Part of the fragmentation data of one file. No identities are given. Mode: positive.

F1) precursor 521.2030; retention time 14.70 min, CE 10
91.1246 (3), 94.8622 (3), 130.8362 (3), 158.8094 (3), 178.2269 (8), 206.2102 (2), 241.2694 (3), 295.2560 (3), 307.0499 (3), 335.3568 (3), 352.9353 (4), 458.0500 (3), 468.3806 (3), 521.2028 (100)

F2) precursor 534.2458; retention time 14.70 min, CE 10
74.0539 (2), 105.0237 (2), 186.0509 (2), 190.2232 (2), 192.2114 (2), 217.7924 (2), 239.2772 (2), 276.1980 (2), 341.7914 (2), 354.7731 (2), 394.3275 (2), 475.8381 (2), 534.2457 (100)

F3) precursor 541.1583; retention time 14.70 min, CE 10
52.0583 (2), 65.8824 (2), 91.0550 (1), 121.9902 (2), 147.1881 (1), 162.8728 (2), 176.9554 (1), 178.2286 (3), 294.2968 (1), 332.0629 (1), 411.7153 (1), 439.7393 (1), 541.1586 (100)

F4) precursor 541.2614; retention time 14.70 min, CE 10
218.9676 (1), 481.0963 (2), 499.1053 (1), 541.2613 (100)

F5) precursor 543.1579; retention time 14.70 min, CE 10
75.0186 (2), 335.3867 (2), 364.7520 (1), 416.0243 (1), 424.7118 (2), 543.1590 (100)

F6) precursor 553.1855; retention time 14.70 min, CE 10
111.1499 (4), 160.9292 (2), 178.2150 (4), 219.1447 (3), 333.8580 (3), 335.2487 (4), 337.1768 (4), 340.0947 (3), 363.1414 (3), 547.6496 (3), 553.1852 (100)

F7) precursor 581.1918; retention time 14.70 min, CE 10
117.1270 (6), 139.0479 (6), 188.9108 (6), 260.9920 (20), 279.0025 (18), 405.1270 (6), 471.8573 (6), 493.1768 (13), 496.4348 (7), 535.1871 (33), 553.1954 (65), 566.8639 (7), 571.2052 (11), 581.1907 (100)

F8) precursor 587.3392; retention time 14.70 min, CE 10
78.9641 (2), 85.0775 (3), 146.1450 (4), 279.1389 (2), 305.1399 (3), 307.1216 (4), 315.2365 (3), 363.1635 (3), 452.2959 (4), 509.3309 (4), 527.3096 (4), 544.3334 (13), 587.3391 (100)

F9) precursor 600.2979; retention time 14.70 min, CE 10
114.0665 (100), 600.2983 (51)

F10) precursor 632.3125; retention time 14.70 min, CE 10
90.0837 (4), 128.9394 (4), 130.8865 (5), 131.9949 (4), 162.9884 (4), 184.1439 (3), 258.3268 (4), 397.8650 (4), 445.5400 (5), 460.8993 (4), 536.8271 (5), 632.3117 (100)

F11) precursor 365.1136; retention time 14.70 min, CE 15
261.0906 (9), 279.1017 (15), 280.0618 (44), 297.1122 (6), 305.0809 (100), 323.0916 (78), 365.1142 (11)

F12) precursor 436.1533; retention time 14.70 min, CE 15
315.1125 (4), 315.1337 (100)

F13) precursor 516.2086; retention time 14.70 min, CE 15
76.8820 (2), 146.1727 (2), 153.9831 (1), 166.8032 (2), 184.1750 (1), 188.8507 (3), 272.6949 (2), 340.1216 (2), 340.1743 (23), 403.9688 (2), 516.2084 (100)

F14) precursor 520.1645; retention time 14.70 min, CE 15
103.0391 (4), 154.0689 (32), 191.0703 (12), 242.0833 (4), 300.0617 (5), 300.8477 (4), 315.2354 (4), 316.0390 (4), 343.1217 (5), 344.1305 (24), 360.0356 (4), 367.1054 (4), 410.1458 (28), 520.1642 (100)

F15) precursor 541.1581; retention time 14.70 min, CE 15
66.9655 (2), 102.9013 (2), 139.8220 (2), 172.1964 (2), 192.8741 (3), 237.9971 (2), 264.7041 (2), 313.8348 (2), 365.1024 (2), 438.3142 (3), 439.1241 (3), 476.9935 (3), 528.2316 (2), 541.1589 (100)

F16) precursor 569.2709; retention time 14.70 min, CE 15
73.9242 (3), 102.1350 (2), 141.8665 (2), 189.2002 (3), 202.8123 (3), 248.2437 (2), 296.0714 (2), 351.6789 (2), 391.9571 (3), 393.2121 (2), 393.2383 (33), 463.9846 (3), 481.5692 (3), 569.2669 (100)

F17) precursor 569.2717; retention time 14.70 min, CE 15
97.9588 (2), 390.1397 (1), 393.2386 (32), 411.4602 (3), 419.8380 (3), 457.5029 (3), 476.9773 (3), 485.1208 (3), 527.9888 (3), 569.2677 (100)

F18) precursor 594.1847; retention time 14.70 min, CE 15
92.1300 (4), 274.0239 (17), 327.9578 (4), 537.4310 (5), 551.1443 (4), 553.1585 (100), 554.1605 (5), 571.1695 (22)

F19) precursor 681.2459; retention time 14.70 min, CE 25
61.0876 (6), 148.1128 (7), 148.1958 (6), 165.0581 (6), 178.2250 (10), 192.1021 (7), 209.1291 (17), 314.1979 (6), 352.1034 (10), 378.1981 (7), 384.1927 (100), 472.7934 (6), 560.2252 (57), 660.7731 (6)

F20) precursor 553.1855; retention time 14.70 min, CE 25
53.9422 (3), 75.9540 (3), 106.9667 (6), 178.2279 (13), 192.9308 (3), 233.0716 (5), 263.9900 (6), 266.7979 (5), 332.0055 (6), 400.9964 (6), 539.9583 (6), 553.1862 (100)

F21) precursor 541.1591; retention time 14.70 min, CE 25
97.1205 (5), 97.8890 (5), 100.8959 (5), 133.8672 (5), 249.0437 (5), 263.0226 (7), 307.0476 (8), 351.0738 (5), 365.1014 (6), 392.0942 (5), 439.1248 (7), 478.5100 (5), 483.1551 (10), 541.1588 (100)

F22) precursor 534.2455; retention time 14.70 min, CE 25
106.0718 (2), 156.0773 (12), 177.9487 (2), 196.2196 (3), 276.1843 (2), 281.8121 (2), 328.1253 (3), 385.4569 (3), 388.4170 (3), 418.1750 (3), 488.2390 (8), 534.2452 (100)

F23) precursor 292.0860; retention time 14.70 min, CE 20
119.0857 (8), 126.0223 (8), 195.0315 (7), 231.0324 (25), 233.0482 (10), 249.0429 (25), 251.0360 (7), 251.0583 (100), 267.0529 (8), 269.0337 (8), 269.0696 (58), 269.8729 (7), 279.0646 (8), 287.8823 (9)

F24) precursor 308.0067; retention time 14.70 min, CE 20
90.9769 (5), 100.0759 (8), 131.0494 (100), 190.0165 (6), 191.0705 (5), 233.0703 (5), 243.8721 (8), 256.8793 (6), 261.8826 (10), 262.0015 (4), 262.0401 (4), 266.9945 (5), 284.8745 (4)

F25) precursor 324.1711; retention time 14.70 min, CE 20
130.0650 (2), 148.0754 (1), 181.9736 (2), 239.0948 (3), 241.0753 (3), 255.8968 (2), 263.1275 (4), 267.0293 (1), 283.0853 (5), 296.0885 (2), 296.7917 (2), 301.0590 (1), 301.0953 (3), 324.1709 (100)

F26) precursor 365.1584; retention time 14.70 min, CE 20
131.0492 (2), 148.0043 (2), 154.0866 (3), 189.0547 (2), 189.0898 (2), 195.0657 (3), 203.0356 (1), 261.0922 (4), 279.1025 (2), 280.0620 (28), 297.1130 (1), 305.0825 (3), 323.0927 (3), 365.1579 (100)

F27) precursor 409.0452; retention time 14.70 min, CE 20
195.1225 (10), 233.0116 (9), 233.0442 (9), 233.0799 (10), 233.1173 (10), 251.0230 (78), 269.0336 (63), 293.0334 (100), 311.0443 (22), 321.0281 (38), 339.0382 (11), 349.0233 (43), 383.6509 (9), 409.0408 (19)

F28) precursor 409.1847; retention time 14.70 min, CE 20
67.8850 (2), 123.8479 (2), 131.0493 (3), 167.0933 (2), 191.0708 (8), 191.1072 (3), 193.1226 (2), 198.2343 (2), 205.0155 (3), 233.0451 (2), 233.1165 (7), 335.0717 (5), 353.0821 (4), 409.1867 (100)

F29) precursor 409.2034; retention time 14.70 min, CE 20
189.1019 (47), 190.1054 (3), 233.0787 (4), 233.1150 (3), 409.2034 (100)

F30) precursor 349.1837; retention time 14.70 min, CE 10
349.0905 (1), 349.1835 (100)

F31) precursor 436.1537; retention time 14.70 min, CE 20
178.2285 (7), 260.1465 (4), 297.1227 (7), 315.1337 (100)

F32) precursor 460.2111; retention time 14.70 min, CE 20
89.0575 (6), 133.0840 (7), 162.1107 (100), 284.0906 (5), 344.0906 (4), 401.1372 (14), 460.2117 (10)

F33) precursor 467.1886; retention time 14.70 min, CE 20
122.0262 (2), 178.2293 (1), 218.9692 (2), 266.9921 (1), 274.0227 (2), 291.1209 (2), 291.1559 (1), 292.0331 (5), 292.1540 (13), 345.2060 (11), 346.2093 (4), 449.2000 (2), 467.1891 (100)

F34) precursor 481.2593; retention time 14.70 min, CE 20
53.0086 (2), 83.0986 (2), 116.8880 (2), 189.0546 (7), 203.0704 (2), 276.0414 (3), 291.0190 (2), 294.0505 (6), 305.1000 (5), 306.1334 (4), 323.0930 (2), 365.0861 (6), 400.9193 (2), 481.2621 (100)

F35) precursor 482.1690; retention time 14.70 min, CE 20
189.0550 (100), 203.0707 (19), 277.0759 (4), 277.0964 (6), 295.0861 (7), 306.1341 (65), 346.3925 (4), 365.0874 (66)

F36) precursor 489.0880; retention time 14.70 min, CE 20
59.9954 (4), 72.0890 (4), 104.0261 (3), 213.1233 (4), 244.9444 (4), 313.1052 (14), 313.1988 (9), 349.0971 (4), 365.9091 (4), 402.0555 (16), 417.8739 (4), 433.6771 (4), 446.2280 (4), 489.0871 (100)

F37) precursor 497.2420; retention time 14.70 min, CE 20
61.0814 (8), 114.0793 (5), 168.8224 (5), 211.9785 (6), 235.0421 (4), 284.8612 (5), 288.8670 (6), 311.0117 (6), 321.1670 (6), 408.6744 (5), 408.7722 (6), 408.7984 (5), 437.0969 (5), 497.2367 (100)

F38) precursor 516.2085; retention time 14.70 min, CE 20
110.0483 (5), 142.1436 (6), 219.8299 (6), 225.1216 (6), 226.1076 (10), 303.2941 (6), 305.8396 (5), 305.8906 (5), 340.1197 (9), 340.1744 (98), 358.2061 (5), 389.2811 (5), 498.1973 (7), 516.2089 (100)

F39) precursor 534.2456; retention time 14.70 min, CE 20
56.0130 (1), 57.9003 (1), 156.0768 (4), 178.2242 (4), 178.9917 (3), 233.7735 (2), 366.9666 (2), 391.3831 (2), 417.7504 (2), 431.4690 (2), 438.6954 (2), 464.9942 (1), 512.4965 (2), 534.2456 (100)

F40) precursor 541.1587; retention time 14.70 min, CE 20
178.2270 (11), 191.8450 (2), 196.0586 (3), 276.1383 (4), 286.9710 (2), 293.2074 (4), 321.8473 (4), 329.7451 (4), 433.8015 (4), 439.1272 (5), 519.6271 (4), 521.5548 (4), 526.4104 (4), 541.1591 (100)

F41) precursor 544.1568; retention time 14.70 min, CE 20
54.9116 (1), 55.0115 (1), 75.0341 (2), 319.8138 (2), 330.7627 (2), 333.2098 (2), 351.2162 (2), 401.3707 (2), 442.1256 (2), 442.9449 (2), 445.6570 (2), 461.4858 (2), 477.1143 (2), 544.1580 (100)

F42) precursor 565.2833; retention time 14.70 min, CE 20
88.0670 (3), 97.9089 (2), 135.0953 (3), 160.8811 (4), 197.0360 (4), 198.0887 (3), 212.1991 (3), 251.1388 (7), 330.9257 (3), 447.4018 (3), 487.6637 (2), 525.1449 (3), 543.5714 (3), 565.2826 (100)

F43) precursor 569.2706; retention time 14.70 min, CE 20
393.2380 (100), 569.2697 (61)

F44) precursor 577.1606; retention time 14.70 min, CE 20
355.0697 (6), 401.1279 (29), 419.1383 (100), 447.1338 (9), 461.1501 (6), 487.1283 (5), 489.1431 (8), 517.1382 (5)

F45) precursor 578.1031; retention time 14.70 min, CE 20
89.8843 (3), 107.9830 (3), 263.0824 (3), 268.0251 (3), 337.9980 (3), 402.0731 (65), 415.0345 (3), 494.5298 (3), 507.2338 (3), 539.1074 (3), 549.2008 (3), 578.1049 (100)

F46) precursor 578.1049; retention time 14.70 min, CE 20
63.0251 (3), 160.9509 (3), 231.2174 (4), 283.9590 (3), 362.0368 (3), 373.7439 (3), 402.0726 (62), 477.6934 (4), 485.2175 (3), 519.8304 (3), 533.5063 (4), 578.1049 (100)

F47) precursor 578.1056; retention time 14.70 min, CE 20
268.0249 (4), 402.0735 (59), 578.1057 (100)

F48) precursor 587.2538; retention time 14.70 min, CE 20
382.0629 (10), 541.2533 (100)

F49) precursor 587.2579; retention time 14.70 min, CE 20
541.2535 (100)

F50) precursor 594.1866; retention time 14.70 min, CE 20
214.0033 (8), 274.0240 (21), 349.1317 (8), 359.1156 (8), 375.1102 (11), 377.1267 (9), 435.1315 (8), 437.1478 (16), 449.1490 (9), 465.1434 (11), 467.1599 (7), 551.1441 (17), 553.1589 (100), 571.1700 (17)

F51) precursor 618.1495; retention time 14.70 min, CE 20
178.2276 (5), 442.1179 (100), 460.1300 (5)

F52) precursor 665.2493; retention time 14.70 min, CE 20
160.0760 (27), 178.2220 (36), 211.1442 (11), 336.1087 (29), 342.1497 (5), 368.1969 (25), 544.2299 (100)

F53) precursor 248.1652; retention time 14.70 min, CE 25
167.0005 (1), 176.9851 (1), 179.0005 (1), 180.9949 (1), 194.9956 (2), 206.9957 (4), 209.9826 (1), 222.9904 (1), 224.9280 (1), 224.9710 (1), 225.0063 (4), 230.1392 (2), 233.1415 (3), 248.1651 (100)

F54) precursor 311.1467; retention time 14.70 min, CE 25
63.0669 (2), 160.0233 (2), 178.2138 (3), 240.9440 (2), 250.8501 (3), 251.0483 (7), 253.0495 (2), 265.1582 (12), 283.1688 (8), 288.9274 (4), 293.0126 (5), 293.0588 (21), 293.1063 (3), 311.1463 (100)

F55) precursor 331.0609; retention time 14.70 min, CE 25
154.0869 (4), 155.0900 (5), 246.0445 (5), 249.0320 (5), 264.0550 (50), 267.0421 (13), 282.0656 (100), 285.0525 (4), 285.1857 (4), 290.0340 (13), 300.0760 (18), 308.0450 (69), 308.9013 (11), 326.0555 (61)

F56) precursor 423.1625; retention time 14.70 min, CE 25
84.0799 (1), 123.0796 (1), 177.0539 (1), 178.2298 (2), 187.0779 (2), 189.1226 (1), 235.0817 (7), 247.0948 (5), 247.1298 (5), 254.1567 (4), 318.1553 (8), 359.1992 (3), 365.1560 (1), 423.1625 (100)

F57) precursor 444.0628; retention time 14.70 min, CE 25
103.0390 (9), 309.0645 (4), 323.0794 (15), 341.0905 (100), 359.1012 (25), 421.0469 (7)

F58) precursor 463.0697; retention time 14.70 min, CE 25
109.9692 (4), 267.0577 (5), 287.0891 (12), 296.0461 (5), 323.0801 (17), 341.0905 (100), 342.0500 (23), 359.1018 (19), 360.0609 (17), 365.1010 (13), 383.1118 (43), 390.1096 (5), 421.0452 (9), 439.0574 (4)

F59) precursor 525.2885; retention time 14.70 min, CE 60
70.0651 (13), 152.1714 (4), 178.2274 (11), 181.9989 (4), 244.8038 (2), 309.7732 (4), 329.9628 (4), 376.1396 (4), 416.1463 (4), 434.3608 (4), 507.3543 (3), 519.2182 (4), 525.2881 (100)

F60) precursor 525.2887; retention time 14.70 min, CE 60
70.0650 (2), 84.0808 (3), 127.0366 (3), 151.9094 (2), 167.9821 (2), 183.0807 (2), 317.1280 (2), 441.7825 (2), 442.6541 (2), 466.6625 (2), 470.1188 (2), 525.2881 (100)

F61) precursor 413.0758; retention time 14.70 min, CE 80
56.9649 (100), 91.0542 (7), 137.0270 (4), 175.0428 (6), 181.0171 (5), 191.0379 (13), 193.0534 (13), 199.0278 (19), 209.0487 (13), 211.0641 (10), 217.0385 (5), 219.0325 (5), 237.0431 (9)

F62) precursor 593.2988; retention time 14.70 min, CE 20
93.0997 (5), 129.0654 (6), 147.1125 (5), 150.0361 (5), 183.8710 (6), 185.1943 (5), 187.0859 (6), 260.1392 (54), 288.1340 (100), 289.1369 (10), 383.2083 (5), 401.2173 (20), 459.2552 (18), 515.2612 (10)

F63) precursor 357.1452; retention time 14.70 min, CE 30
91.0575 (7), 116.0024 (6), 134.0126 (8), 163.0756 (6), 181.1204 (18), 185.0250 (7), 203.0352 (9), 230.1062 (6), 253.1228 (48), 254.1068 (8), 271.1335 (100), 272.0939 (16), 287.0072 (6), 289.1440 (14)

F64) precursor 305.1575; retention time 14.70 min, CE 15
305.1573 (100)

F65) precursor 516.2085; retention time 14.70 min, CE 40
63.9571 (6), 118.0540 (6), 144.1716 (7), 164.0722 (7), 167.0480 (6), 182.0817 (9), 194.0816 (13), 208.0975 (18), 226.1077 (100), 311.3211 (6), 340.1763 (18), 453.0984 (7), 484.5523 (6), 501.4680 (7)

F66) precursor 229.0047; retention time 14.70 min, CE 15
158.9882 (16), 178.2284 (5), 182.9992 (6), 186.9829 (16), 201.0098 (100), 201.1244 (4), 229.0055 (10)

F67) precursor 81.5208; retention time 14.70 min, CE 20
56.9650 (100), 79.0181 (12), 79.0545 (4)

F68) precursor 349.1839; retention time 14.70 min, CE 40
85.0284 (1), 95.0852 (1), 117.0697 (1), 121.0654 (1), 131.0853 (1), 144.9959 (1), 145.1013 (3), 146.0601 (1), 155.0858 (1), 159.1172 (1), 188.0710 (1), 225.0437 (1), 243.0546 (1), 349.1838 (100)

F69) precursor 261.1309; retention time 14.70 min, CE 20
261.1311 (100)

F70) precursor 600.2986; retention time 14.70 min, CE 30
114.0666 (100)

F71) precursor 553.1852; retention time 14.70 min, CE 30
78.0304 (3), 107.0543 (5), 171.9213 (6), 178.2284 (16), 200.0692 (5), 261.8965 (5), 321.8386 (5), 341.2328 (5), 350.0090 (6), 401.9867 (6), 460.9465 (6), 524.0760 (5), 538.1549 (6), 553.1849 (100)

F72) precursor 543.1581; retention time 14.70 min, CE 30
76.0480 (6), 207.0164 (7), 220.9963 (7), 221.0324 (12), 251.0433 (7), 265.0215 (9), 295.0687 (8), 309.0485 (17), 335.0640 (6), 353.0748 (16), 441.1279 (11), 485.1544 (28), 499.1708 (6), 543.1591 (100)

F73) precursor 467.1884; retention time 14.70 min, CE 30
102.0905 (5), 177.0541 (2), 266.9920 (1), 274.0217 (10), 291.1197 (4), 292.0326 (13), 292.1538 (20), 309.1842 (2), 327.1957 (4), 345.2054 (5), 409.1827 (5), 467.1884 (100)

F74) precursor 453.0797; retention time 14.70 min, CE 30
277.0471 (100), 277.1056 (12), 277.1414 (20), 277.1776 (5), 453.0785 (12)

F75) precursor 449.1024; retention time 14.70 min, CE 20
131.0493 (5), 218.0493 (3), 236.0596 (7), 244.0282 (9), 262.0389 (60), 280.0495 (46), 319.0603 (7), 361.1228 (7), 379.1332 (51), 397.1439 (8), 405.1124 (23), 410.0917 (3), 423.1228 (8), 449.1023 (100)

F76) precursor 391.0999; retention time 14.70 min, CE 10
149.0227 (1), 391.0999 (100)

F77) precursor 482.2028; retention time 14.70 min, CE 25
203.0706 (100)

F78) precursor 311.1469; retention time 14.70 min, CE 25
159.0079 (2), 223.1120 (1), 239.1798 (1), 251.0485 (4), 264.1496 (1), 265.1588 (6), 267.1743 (1), 275.0960 (1), 283.1332 (1), 283.1695 (5), 293.0594 (6), 293.1065 (1), 293.1366 (1), 311.1468 (100)

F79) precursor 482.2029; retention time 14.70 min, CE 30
203.0705 (100)

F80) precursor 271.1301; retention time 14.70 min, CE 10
271.1302 (100), 271.2027 (1)

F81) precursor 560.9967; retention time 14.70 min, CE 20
72.0796 (28), 86.0953 (37), 185.1639 (100), 186.1674 (10), 213.1588 (47), 214.1625 (5), 272.1653 (5), 328.1861 (5), 399.7270 (4), 486.3031 (10), 513.2904 (4), 543.3244 (9), 560.9968 (9)

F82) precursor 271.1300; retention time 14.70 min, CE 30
89.0597 (4), 161.0646 (6), 174.0724 (4), 183.0777 (7), 196.0855 (6), 205.0908 (8), 207.0539 (3), 218.0986 (4), 227.1039 (18), 233.0696 (8), 240.1117 (2), 249.1170 (58), 251.0802 (4), 271.1301 (100)

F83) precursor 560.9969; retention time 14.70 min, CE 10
86.0950 (1), 185.1639 (6), 213.1589 (9), 214.1625 (1), 328.1862 (1), 399.7264 (1), 456.2692 (2), 486.3030 (3), 513.2906 (1), 543.3249 (2), 555.3223 (1), 555.6564 (1), 560.9964 (100)

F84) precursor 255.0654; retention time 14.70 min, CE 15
240.0895 (2), 255.0654 (100)

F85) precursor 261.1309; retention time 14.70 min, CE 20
261.1311 (100)

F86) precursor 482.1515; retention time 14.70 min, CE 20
131.0492 (2), 189.0548 (14), 203.0705 (6), 262.0385 (1), 277.0380 (3), 277.0750 (11), 277.0956 (8), 295.0490 (4), 295.0855 (22), 306.1334 (10), 365.0873 (10), 379.1024 (2), 482.1483 (100)

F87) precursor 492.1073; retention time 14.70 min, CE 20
178.2252 (4), 269.0798 (34), 316.0474 (6), 316.0752 (62), 316.1187 (7), 316.1541 (6), 492.1076 (100)

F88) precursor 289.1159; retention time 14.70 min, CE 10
201.0998 (1), 289.1159 (100)

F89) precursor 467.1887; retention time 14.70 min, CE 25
122.0262 (1), 177.0538 (1), 218.9694 (1), 274.0222 (4), 291.1202 (3), 292.0326 (8), 292.1187 (1), 292.1541 (11), 327.1954 (1), 345.2057 (5), 346.2092 (1), 409.1831 (1), 467.1887 (100)

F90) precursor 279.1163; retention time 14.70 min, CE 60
56.9649 (14), 90.9479 (17), 116.9635 (100), 132.9584 (41), 134.9741 (39), 138.0326 (16), 149.0234 (31), 158.9740 (16), 160.9896 (38), 176.9846 (19), 179.0002 (70), 203.0003 (12), 205.0159 (73), 249.0421 (22)

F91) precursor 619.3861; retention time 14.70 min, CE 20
117.0853 (100)

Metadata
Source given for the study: Homo sapiens
Dataset: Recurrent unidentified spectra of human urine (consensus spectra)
